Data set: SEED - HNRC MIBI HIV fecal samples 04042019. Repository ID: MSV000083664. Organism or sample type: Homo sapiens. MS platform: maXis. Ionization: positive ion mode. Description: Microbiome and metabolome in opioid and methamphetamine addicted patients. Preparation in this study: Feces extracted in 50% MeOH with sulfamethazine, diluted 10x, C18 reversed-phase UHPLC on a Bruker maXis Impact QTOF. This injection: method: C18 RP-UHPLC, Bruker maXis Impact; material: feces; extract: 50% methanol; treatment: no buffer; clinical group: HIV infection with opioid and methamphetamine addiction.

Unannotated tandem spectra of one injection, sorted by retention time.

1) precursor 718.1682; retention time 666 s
273.185  7%
351.219  7%
409.273  11%
409.766  7%
438.285  11%
447.298  6%
460.286  21%
461.284  11%
467.311  9%
467.811  6%
496.826  8%
525.850  9%
554.373  8%
716.519  100%

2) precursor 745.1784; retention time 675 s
216.923  6%
576.534  6%
607.479  4%
608.477  4%
665.509  6%
675.571  4%
691.523  6%
701.501  5%
725.833  4%
742.540  9%
743.532  7%
745.180  100%

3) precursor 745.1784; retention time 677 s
90.977  3%
216.923  3%
226.948  5%
607.470  3%
691.524  4%
742.546  4%
743.547  5%
745.179  100%

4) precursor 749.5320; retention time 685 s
419.255  13%
420.257  5%
703.524  100%
704.530  53%
705.530  10%
745.853  11%
746.187  5%

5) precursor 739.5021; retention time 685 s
80.946  19%
82.943  7%
380.237  7%
419.254  8%
467.310  9%
496.832  7%
681.537  34%
682.549  7%
703.524  100%
704.528  52%
705.532  10%
736.495  7%
736.742  7%
739.503  10%

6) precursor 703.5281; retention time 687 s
329.245  8%
419.252  45%
420.258  13%
703.524  100%

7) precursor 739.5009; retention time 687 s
80.946  16%
82.945  6%
331.229  6%
409.263  6%
419.253  7%
681.542  33%
682.565  6%
703.522  100%
704.529  50%
705.537  7%
737.554  4%
739.507  11%

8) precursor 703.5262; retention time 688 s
329.242  4%
341.014  3%
401.245  4%
419.253  37%
420.258  9%
703.527  100%

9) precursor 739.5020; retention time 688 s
80.947  12%
82.944  6%
419.256  6%
681.544  14%
682.549  14%
703.523  100%
704.528  58%
705.534  19%

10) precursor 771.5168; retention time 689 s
419.254  11%
703.526  100%
704.531  45%
705.533  8%
771.512  10%

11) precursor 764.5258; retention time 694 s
90.975  3%
226.952  3%
380.249  2%
380.756  2%
419.252  3%
703.526  10%
704.525  5%
761.488  4%
762.252  2%
762.504  3%
762.750  3%
763.009  3%
764.525  100%

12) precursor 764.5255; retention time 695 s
64.976  2%
203.106  2%
226.952  6%
351.221  2%
438.283  2%
703.531  11%
704.533  4%
705.515  2%
761.490  2%
762.000  3%
762.746  2%
764.524  100%

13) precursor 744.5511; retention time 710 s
460.280  17%
461.283  4%
744.553  100%

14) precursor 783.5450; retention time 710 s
765.517  9%
781.193  4%
783.539  100%

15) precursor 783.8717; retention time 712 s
226.950  7%
409.272  3%
782.198  3%
783.874  100%

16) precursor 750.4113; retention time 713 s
709.382  100%
710.386  49%
711.382  49%
712.387  19%

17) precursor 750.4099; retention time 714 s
709.383  100%
710.386  59%
711.383  62%
712.385  22%
